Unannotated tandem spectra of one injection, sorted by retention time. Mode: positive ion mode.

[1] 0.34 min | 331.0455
m/z 287.0388 | 100% / 269.0281 | 51% / 225.0423 | 50% / 207.0322 | 21% / 251.0206 | 21% / 181.0537 | 20% / 243.0508 | 16% / 314.1247 | 14% / 254.1024 | 9% / 56.9635 | 9% / 123.9983 | 8% / 305.0446 | 8% / 149.0141 | 8% / 295.2096 | 7% / 127.9925 | 7% / 183.0312 | 7% / 126.0162 | 6% / 150.0166 | 6% / 91.0492 | 6% / 195.0310 | 5% / 172.0172 | 5% / 179.0389 | 4% / 109.9848 | 4% / 199.0628 | 4% / 213.0432 | 4% / 296.2146 | 4% / 206.0762 | 4% / 205.0727 | 4% / 182.0009 | 3% / 227.0202 | 3% / 138.0163 | 3% / 210.8616 | 3% / 139.9928 | 3% / 154.0082 | 3%.

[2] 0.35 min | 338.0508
m/z 179.0399 | 100% / 177.0432 | 86% / 285.0476 | 21% / 88.0638 | 18% / 71.0391 | 17% / 232.0393 | 12% / 105.0890 | 11% / 90.0623 | 11% / 230.0462 | 9% / 280.0980 | 9% / 174.8505 | 7% / 194.0717 | 5% / 329.1862 | 5% / 285.0358 | 4% / 124.0453 | 4% / 196.0820 | 4% / 141.0640 | 3%.

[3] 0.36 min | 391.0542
m/z 292.8750 | 100% / 112.8961 | 83% / 331.0427 | 35% / 114.8929 | 32% / 149.0223 | 28% / 174.8498 | 22% / 172.8516 | 20% / 227.8535 | 20% / 274.7912 | 16% / 225.0583 | 13% / 331.0611 | 13% / 136.9399 | 12% / 287.0542 | 11% / 229.8473 | 10% / 167.0355 | 10% / 272.8000 | 10% / 279.1741 | 8% / 228.8118 | 7% / 181.0611 | 6% / 225.8556 | 6% / 210.8726 | 6% / 282.8553 | 6% / 308.9061 | 6% / 98.9226 | 5% / 308.8408 | 5% / 176.8423 | 5% / 176.9939 | 5% / 96.9228 | 4% / 391.0509 | 4% / 229.8614 | 4% / 355.0072 | 4% / 335.8524 | 4% / 332.9857 | 4% / 282.7440 | 4% / 280.8581 | 4% / 270.8026 | 4%.

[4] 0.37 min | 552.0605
m/z 114.8927 | 100% / 292.8745 | 65% / 136.9393 | 62% / 112.8952 | 58% / 294.8663 | 51% / 272.8250 | 38% / 453.8137 | 36% / 295.8685 | 33% / 454.2163 | 31% / 191.9842 | 30% / 262.7528 | 29% / 116.8888 | 27% / 546.9389 | 22% / 392.6573 | 19% / 166.9513 | 19% / 317.9285 | 17% / 508.7582 | 16% / 268.8243 | 16% / 218.9367 | 14% / 388.0077 | 14% / 208.0145 | 14% / 318.7299 | 13% / 294.8810 | 12% / 293.8690 | 12% / 270.8263 | 12% / 532.7986 | 11% / 201.9395 | 10% / 316.9227 | 9% / 296.8622 | 4% / 277.9057 | 4%.

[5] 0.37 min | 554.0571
m/z 112.8956 | 100% / 114.8933 | 65% / 292.8775 | 60% / 294.8735 | 57% / 320.7129 | 47% / 193.9978 | 46% / 316.9174 | 44% / 268.8322 | 42% / 136.9393 | 39% / 455.8423 | 39% / 234.9191 | 37% / 421.9218 | 35% / 442.7346 | 33% / 210.8802 | 28% / 191.9761 | 27% / 286.8010 | 27% / 517.8378 | 24% / 297.8735 | 23% / 288.8017 | 22% / 421.8905 | 21% / 262.7505 | 21% / 208.0151 | 19% / 322.8834 | 19% / 500.6981 | 18% / 272.8293 | 17% / 456.0003 | 17% / 444.7296 | 17% / 244.7913 | 16% / 378.6787 | 15% / 377.9375 | 15% / 284.8018 | 13% / 276.9090 | 13% / 151.9502 | 13% / 208.0053 | 11% / 193.9769 | 11% / 389.9799 | 10%.

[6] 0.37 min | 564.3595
m/z 564.3619 | 100% / 136.9393 | 69% / 465.9568 | 57% / 300.9455 | 46% / 218.9416 | 44% / 466.7878 | 39% / 294.8708 | 37% / 112.8953 | 37% / 547.3281 | 34% / 301.9518 | 34% / 316.9221 | 30% / 114.8917 | 21% / 310.8453 | 19% / 308.8537 | 19% / 234.9151 | 18% / 317.9248 | 18% / 268.8311 | 17% / 399.9139 | 16% / 219.9467 | 15% / 383.9515 | 13% / 202.9681 | 13% / 284.9723 | 13% / 481.9533 | 13% / 270.8269 | 11% / 286.8101 | 10% / 466.7667 | 10% / 292.8696 | 10% / 318.9284 | 10% / 137.9437 | 10% / 481.9346 | 9% / 443.9087 | 9% / 398.9176 | 9% / 464.9625 | 9% / 260.7545 | 8% / 166.9529 | 8% / 334.6976 | 8%.

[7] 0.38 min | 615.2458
m/z 615.2506 | 100% / 516.8513 | 78% / 318.9154 | 67% / 236.9111 | 59% / 292.8757 | 57% / 136.9378 | 55% / 294.8730 | 55% / 112.8954 | 51% / 334.8922 | 48% / 234.9175 | 47% / 418.8994 | 42% / 597.2365 | 41% / 597.2164 | 36% / 450.8075 | 35% / 434.8374 | 34% / 336.8875 | 34% / 270.8294 | 32% / 316.9272 | 32% / 114.8927 | 32% / 514.8755 | 30% / 276.9017 | 29% / 532.8003 | 29% / 138.9389 | 29% / 516.8879 | 29% / 218.9425 | 27% / 320.9171 | 25% / 332.8915 | 25% / 238.9126 | 24% / 278.8974 | 21% / 315.1313 | 21% / 283.1096 | 20% / 268.8318 | 18% / 416.9041 | 18% / 210.8716 | 17% / 297.1226 | 17% / 308.8507 | 16%.

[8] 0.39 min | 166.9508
m/z 165.0623 | 100% / 152.0532 | 76% / 121.0770 | 31% / 151.0450 | 18% / 128.0542 | 12% / 139.0473 | 9%.

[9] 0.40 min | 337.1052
m/z 337.1043 | 100% / 138.9373 | 73% / 238.9136 | 40% / 236.9141 | 29% / 140.9365 | 25% / 136.9402 | 20% / 112.8960 | 14% / 254.8525 | 12% / 114.8934 | 9% / 262.7623 | 5% / 262.7460 | 5% / 180.9704 | 5% / 178.8747 | 4% / 292.8791 | 2%.

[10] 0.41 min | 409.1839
m/z 409.1831 | 100% / 310.8474 | 32% / 114.8931 | 18% / 112.8963 | 9% / 212.8695 | 8% / 136.9398 | 6% / 308.8473 | 4% / 234.9170 | 2% / 212.9697 | 2% / 210.8727 | 2% / 138.9385 | 2% / 310.9493 | 2% / 236.9149 | 1% / 349.1002 | 1%.

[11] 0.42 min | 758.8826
m/z 758.8764 | 100% / 578.9008 | 72% / 316.9189 | 70% / 480.9254 | 62% / 300.9469 | 49% / 660.9000 | 42% / 496.8967 | 37% / 562.9364 | 36% / 218.9424 | 34% / 594.8733 | 31% / 562.7637 | 31% / 464.7872 | 27% / 234.9188 | 26% / 292.8755 | 26% / 398.9214 | 24% / 464.9510 | 23% / 308.8465 | 22% / 136.9402 | 21% / 660.7454 | 15% / 332.8931 | 13% / 480.7576 | 12% / 414.8980 | 11% / 586.8034 | 10% / 382.9534 | 10% / 382.7885 | 9% / 660.8115 | 8% / 562.8409 | 8% / 284.8054 | 8% / 488.8344 | 8% / 660.7251 | 7% / 610.8452 | 7% / 284.9681 | 7% / 112.8962 | 7% / 602.7759 | 6% / 676.8717 | 5% / 464.8951 | 5%.

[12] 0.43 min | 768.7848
m/z 768.7861 | 100% / 572.8303 | 54% / 294.8735 | 45% / 588.8073 | 44% / 292.8747 | 41% / 670.8051 | 36% / 474.8475 | 25% / 572.8818 | 20% / 310.8448 | 18% / 490.8388 | 18% / 490.8203 | 18% / 392.9057 | 17% / 392.8534 | 16% / 136.9402 | 15% / 316.9196 | 14% / 332.8945 | 14% / 218.9415 | 13% / 234.9154 | 12% / 570.8383 | 12% / 488.8380 | 11% / 308.8535 | 11% / 390.8489 | 11% / 472.8513 | 10% / 318.9204 | 9% / 176.8747 | 8% / 670.8729 | 8% / 408.8199 | 7% / 506.8055 | 7% / 496.8865 | 7% / 414.8927 | 7% / 294.9326 | 7% / 374.8830 | 6% / 334.8996 | 6% / 112.8970 | 5% / 114.8914 | 5% / 708.7506 | 5%.

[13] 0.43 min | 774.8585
m/z 774.8569 | 100% / 496.9032 | 68% / 316.9208 | 67% / 578.9042 | 60% / 594.8776 | 58% / 676.8781 | 36% / 414.8938 | 27% / 480.9244 | 27% / 398.9208 | 27% / 234.9180 | 26% / 332.8937 | 20% / 218.9431 | 20% / 300.9450 | 15% / 512.8717 | 15% / 136.9399 | 15% / 610.8483 | 12% / 578.7443 | 7% / 308.8567 | 6% / 480.7680 | 6% / 382.9528 | 5% / 292.8774 | 4% / 714.7494 | 4% / 578.7186 | 4% / 284.8084 | 4% / 202.9690 | 3% / 594.9534 | 3% / 480.9725 | 3% / 294.8757 | 3% / 310.8557 | 2% / 692.7569 | 2% / 676.8298 | 2% / 382.9427 | 2% / 594.7828 | 2% / 307.0155 | 2%.

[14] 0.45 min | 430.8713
m/z 234.9171 | 100% / 332.8948 | 92% / 136.9407 | 84% / 430.8721 | 15% / 370.9996 | 8%.

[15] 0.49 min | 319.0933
m/z 319.0956 | 100% / 138.9384 | 31% / 136.9406 | 20% / 274.9094 | 12% / 220.9395 | 10% / 94.9301 | 8% / 236.9176 | 7% / 218.9421 | 6% / 234.9173 | 5% / 221.0331 | 3% / 176.9319 | 2% / 160.8992 | 2% / 176.8736 | 2% / 233.0363 | 2% / 198.9496 | 2% / 122.9227 | 1% / 221.0011 | 1%.

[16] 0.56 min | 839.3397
m/z 453.1673 | 100% / 425.1362 | 31% / 839.3403 | 10%.

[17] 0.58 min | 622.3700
m/z 622.3723 | 100% / 219.1739 | 69% / 387.1830 | 23% / 404.2074 | 11% / 432.2446 | 7% / 337.2102 | 5% / 415.2195 | 5% / 105.0718 | 5% / 425.1385 | 4% / 453.1596 | 4% / 453.1925 | 3% / 426.1399 | 3% / 337.1073 | 2% / 208.1266 | 2% / 454.1761 | 2%.

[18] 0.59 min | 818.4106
m/z 415.2117 | 100% / 432.2383 | 51% / 387.1805 | 23% / 818.4089 | 21% / 404.2063 | 14% / 119.0856 | 12% / 281.1384 | 6%.

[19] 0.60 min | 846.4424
m/z 415.2108 | 100% / 432.2376 | 42% / 846.4409 | 16% / 119.0859 | 12% / 281.1381 | 8% / 135.0805 | 4%.

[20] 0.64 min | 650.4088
m/z 650.4006 | 100% / 219.1743 | 64% / 415.2118 | 39% / 432.2388 | 16% / 119.0860 | 7% / 454.1813 | 6% / 281.1370 | 5% / 453.1628 | 2% / 437.1974 | 2%.

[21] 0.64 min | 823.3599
m/z 437.1940 | 100% / 823.3690 | 32% / 409.1644 | 18% / 453.1643 | 16% / 409.2631 | 4% / 455.1688 | 4%.

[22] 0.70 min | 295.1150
m/z 133.0641 | 100% / 295.1192 | 58% / 277.2186 | 35% / 105.0716 | 21% / 166.0880 | 11% / 151.0724 | 10% / 77.0412 | 10% / 179.1430 | 6% / 79.0552 | 6% / 107.0852 | 5% / 161.0936 | 5% / 249.2173 | 5% / 158.0602 | 4% / 237.2308 | 4% / 149.1367 | 4% / 277.1036 | 4% / 97.0329 | 4% / 149.0936 | 3% / 232.0885 | 3% / 121.1023 | 3%.

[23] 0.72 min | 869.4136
m/z 455.1696 | 100% / 454.1715 | 62% / 453.1683 | 41%.

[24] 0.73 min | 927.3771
m/z 513.1788 | 100% / 927.3866 | 44% / 867.3766 | 15% / 453.1610 | 11% / 867.3434 | 8% / 455.1640 | 5% / 454.1680 | 5%.

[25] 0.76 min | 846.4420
m/z 415.2104 | 100% / 432.2370 | 31% / 846.4399 | 12% / 119.0856 | 10% / 281.1378 | 7%.

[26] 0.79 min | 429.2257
m/z 429.2295 | 100% / 119.0857 | 61% / 369.1876 | 42% / 133.1000 | 34% / 313.1205 | 25% / 411.3193 | 13% / 309.1729 | 10% / 327.1873 | 7% / 309.1315 | 5% / 135.0802 | 5% / 368.9939 | 5% / 383.3315 | 4% / 411.3310 | 3% / 149.0903 | 3% / 358.2904 | 2% / 117.0699 | 2% / 393.3201 | 2% / 175.0149 | 2% / 105.0723 | 2% / 411.1693 | 2% / 411.1951 | 2% / 83.0505 | 2% / 133.0654 | 2% / 131.0872 | 2% / 129.0721 | 2%.

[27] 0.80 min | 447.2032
m/z 447.2056 | 100% / 430.2284 | 61% / 353.1893 | 18% / 119.0856 | 13% / 391.1446 | 12% / 165.0310 | 11% / 120.0883 | 8% / 297.1273 | 6% / 133.1027 | 6% / 387.1933 | 6% / 331.1279 | 5% / 295.1606 | 4% / 296.1587 | 4% / 134.1044 | 4% / 135.0792 | 4% / 416.2179 | 4% / 429.3407 | 4% / 411.3295 | 4% / 150.1004 | 3% / 412.2189 | 3% / 136.0858 | 2% / 149.0939 | 2% / 412.1818 | 2% / 241.0639 | 2% / 401.3344 | 2% / 273.2212 | 2% / 391.1077 | 2%.

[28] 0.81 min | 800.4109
m/z 415.2111 | 100% / 369.1826 | 54% / 432.2394 | 28% / 386.2101 | 26% / 800.4160 | 21% / 313.1204 | 14% / 119.0851 | 10% / 281.1391 | 7%.

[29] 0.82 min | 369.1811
m/z 313.1198 | 100% / 369.1818 | 69% / 257.0577 | 16% / 83.0503 | 12% / 175.0153 | 7% / 227.0475 | 6% / 309.1791 | 3%.

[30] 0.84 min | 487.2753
m/z 59.0626 | 100% / 470.2407 | 72% / 427.1460 | 69% / 452.3768 | 35% / 73.0746 | 24% / 416.3767 | 20% / 88.1140 | 20% / 281.2431 | 17% / 119.0807 | 15% / 470.2564 | 14% / 106.0772 | 14% / 119.0884 | 12% / 145.1001 | 8% / 73.0812 | 6%.

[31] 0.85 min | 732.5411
m/z 732.5479 | 100% / 715.5226 | 13% / 415.2075 | 10% / 612.1514 | 8% / 454.1771 | 7% / 437.1924 | 6% / 438.1964 | 5% / 432.2366 | 3% / 233.1734 | 3% / 290.2652 | 3% / 611.1524 | 3% / 117.0904 | 2% / 318.2390 | 2% / 614.1946 | 2% / 175.1326 | 2% / 417.2154 | 2% / 119.0863 | 2% / 552.1339 | 2% / 415.2308 | 2% / 59.0514 | 1% / 291.2176 | 1% / 715.4751 | 1% / 318.3114 | 1% / 672.1442 | 1% / 416.2198 | 1% / 304.2498 | 1% / 455.1651 | 1% / 453.1574 | 1% / 453.1672 | 1% / 421.2190 | 1% / 503.3030 | 1% / 318.2035 | 1% / 318.2701 | 1% / 417.2628 | 1% / 413.8878 | 1% / 318.2992 | 1%.

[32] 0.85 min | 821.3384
m/z 453.1676 | 100% / 437.1952 | 19% / 407.1398 | 14% / 407.1839 | 10%.

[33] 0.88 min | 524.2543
m/z 451.1644 | 100% / 395.1013 | 20% / 331.1306 | 13% / 524.2543 | 11% / 433.1539 | 8% / 387.1927 | 8% / 507.2255 | 7% / 377.0920 | 5%.

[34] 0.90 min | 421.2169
m/z 421.2148 | 100% / 287.1464 | 16% / 153.0753 | 5% / 361.2155 | 2% / 301.1699 | 2% / 257.0000 | 2% / 275.0146 | 2% / 359.1997 | 1% / 319.0205 | 1% / 258.9927 | 1% / 239.1392 | 1% / 385.3200 | 1% / 341.2679 | 1% / 141.0857 | 1% / 301.0462 | 1% / 214.9475 | 1%.

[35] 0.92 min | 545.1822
m/z 489.1200 | 100% / 545.1832 | 83% / 425.1473 | 6%.

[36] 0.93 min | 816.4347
m/z 415.2120 | 100% / 385.1995 | 46% / 251.1282 | 42% / 432.2400 | 38% / 402.2252 | 29% / 816.4299 | 27% / 439.2497 | 19% / 474.2814 | 14% / 133.0634 | 12% / 119.0874 | 11% / 616.1837 | 11% / 457.2552 | 9% / 401.1953 | 8% / 135.0807 | 7% / 235.1369 | 5% / 261.1145 | 5% / 281.1355 | 5% / 263.1364 | 4% / 263.1239 | 4%.

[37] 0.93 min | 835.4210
m/z 421.2159 | 100% / 437.1930 | 61% / 835.4185 | 57% / 453.1687 | 14% / 287.1577 | 5% / 467.1901 | 4% / 421.1417 | 4%.

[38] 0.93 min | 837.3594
m/z 453.1674 | 100% / 423.1568 | 71% / 837.3643 | 20% / 495.2144 | 16% / 422.2218 | 4% / 415.2123 | 3%.

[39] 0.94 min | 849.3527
m/z 435.1566 | 100% / 453.1691 | 24% / 849.3638 | 23% / 437.1942 | 13% / 415.2121 | 5% / 435.2711 | 4% / 432.2375 | 4% / 433.2373 | 4% / 418.2186 | 3% / 416.2147 | 3%.

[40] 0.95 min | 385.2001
m/z 133.0648 | 100% / 251.1262 | 49% / 385.1996 | 5% / 105.0704 | 3% / 235.1295 | 3%.

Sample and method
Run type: pooled QC
Method: reversed phase LC-QTOF
Project: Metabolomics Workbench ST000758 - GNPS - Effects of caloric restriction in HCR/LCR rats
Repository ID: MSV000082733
